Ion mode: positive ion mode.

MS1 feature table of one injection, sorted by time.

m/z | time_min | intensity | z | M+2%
377.310 | 15.11 | 3.9e1 | - | -
283.274 | 15.11 | 3.2e1 | - | -
529.439 | 15.12 | 1.1e2 | - | -
477.407 | 15.12 | 8.3e1 | - | -
521.475 | 15.12 | 8.3e1 | - | -
563.516 | 15.12 | 5.1e1 | - | -
602.552 | 15.12 | 4.8e1 | - | -
380.323 | 15.12 | 4.7e1 | - | -
105.958 | 15.12 | 4.0e1 | - | -
497.479 | 15.13 | 6.5e1 | - | -
606.577 | 15.13 | 6.4e1 | - | -
576.534 | 15.13 | 6.3e1 | - | -
461.370 | 15.13 | 5.9e1 | - | -
547.490 | 15.13 | 5.8e1 | - | -
473.358 | 15.13 | 5.0e1 | - | -
660.618 | 15.13 | 3.6e1 | - | -
494.800 | 15.13 | 3.5e1 | - | -
336.300 | 15.13 | 3.4e1 | - | -
698.600 | 15.13 | 3.3e1 | - | -
286.901 | 15.14 | 4.4e1 | - | -
397.331 | 15.14 | 4.1e1 | - | -
140.994 | 15.14 | 1.3e2 | - | -
491.422 | 15.14 | 7.4e1 | - | -
502.424 | 15.14 | 6.7e1 | - | -
366.313 | 15.14 | 5.6e1 | - | -
561.499 | 15.14 | 4.9e1 | - | -
632.600 | 15.14 | 4.1e1 | - | -
760.551 | 15.14 | 3.7e1 | - | -
256.914 | 15.14 | 3.6e1 | - | -
452.400 | 15.15 | 1.2e2 | - | -
535.490 | 15.15 | 8.4e1 | - | -
139.924 | 15.15 | 6.6e1 | - | -
566.560 | 15.15 | 6.2e1 | - | -
245.879 | 15.15 | 5.9e1 | - | -
514.417 | 15.15 | 5.9e1 | - | -
442.431 | 15.15 | 5.7e1 | - | -
468.441 | 15.16 | 1.6e2 | - | -
528.413 | 15.16 | 1.4e2 | - | -
284.905 | 15.16 | 8.6e1 | - | -
702.530 | 15.16 | 8.6e1 | - | -
571.463 | 15.16 | 8.2e1 | - | -
396.328 | 15.16 | 7.0e1 | - | -
459.345 | 15.16 | 6.9e1 | - | -
604.563 | 15.16 | 6.1e1 | - | -
515.423 | 15.16 | 6.0e1 | - | -
557.466 | 15.16 | 5.5e1 | - | -
659.509 | 15.16 | 5.0e1 | - | -
149.021 | 15.16 | 4.8e1 | - | -
114.015 | 15.16 | 4.8e1 | - | -
568.467 | 15.16 | 4.5e1 | - | -
460.368 | 15.16 | 4.0e1 | - | -
102.088 | 15.16 | 3.6e1 | - | -
395.326 | 15.16 | 3.5e1 | - | -
532.469 | 15.17 | 1.2e2 | - | -
571.473 | 15.17 | 8.4e1 | - | -
223.985 | 15.17 | 8.1e1 | - | -
141.921 | 15.17 | 6.7e1 | - | -
357.252 | 15.17 | 5.5e1 | - | -
180.952 | 15.17 | 5.3e1 | - | -
716.549 | 15.17 | 5.1e1 | - | -
176.955 | 15.17 | 3.6e1 | - | -
273.161 | 15.17 | 3.4e1 | - | -
481.437 | 15.18 | 9.7e1 | - | -
438.380 | 15.18 | 9.5e1 | - | -
564.522 | 15.18 | 8.1e1 | - | -
145.955 | 15.18 | 6.5e1 | - | -
551.518 | 15.18 | 5.3e1 | - | -
555.446 | 15.18 | 5.3e1 | - | -
482.815 | 15.18 | 3.3e1 | - | -
410.350 | 15.19 | 9.2e1 | - | -
476.410 | 15.19 | 9.2e1 | - | -
487.375 | 15.19 | 9.0e1 | - | -
465.401 | 15.19 | 8.8e1 | - | -
419.337 | 15.19 | 8.2e1 | - | -
594.571 | 15.19 | 7.6e1 | - | -
153.951 | 15.19 | 7.2e1 | - | -
447.351 | 15.19 | 5.7e1 | - | -
632.589 | 15.19 | 5.6e1 | - | -
644.494 | 15.19 | 4.4e1 | - | -
663.468 | 15.19 | 4.3e1 | - | -
420.341 | 15.19 | 4.2e1 | - | -
575.415 | 15.19 | 3.7e1 | - | -
457.450 | 15.19 | 3.5e1 | - | -
567.555 | 15.19 | 3.4e1 | - | -
393.311 | 15.19 | 3.3e1 | - | -
556.441 | 15.20 | 8.6e1 | - | -
552.531 | 15.20 | 7.5e1 | - | -
497.468 | 15.20 | 6.6e1 | - | -
533.465 | 15.20 | 9.7e1 | - | -
489.402 | 15.20 | 8.4e1 | - | -
396.333 | 15.20 | 7.4e1 | - | -
462.391 | 15.20 | 6.2e1 | - | -
142.990 | 15.20 | 5.3e1 | - | -
650.646 | 15.20 | 4.5e1 | - | -
415.293 | 15.20 | 4.3e1 | - | -
760.574 | 15.20 | 4.1e1 | - | -
581.565 | 15.20 | 3.8e1 | - | -
531.447 | 15.21 | 9.9e1 | - | -
543.442 | 15.21 | 7.8e1 | - | -
451.383 | 15.21 | 7.5e1 | - | -
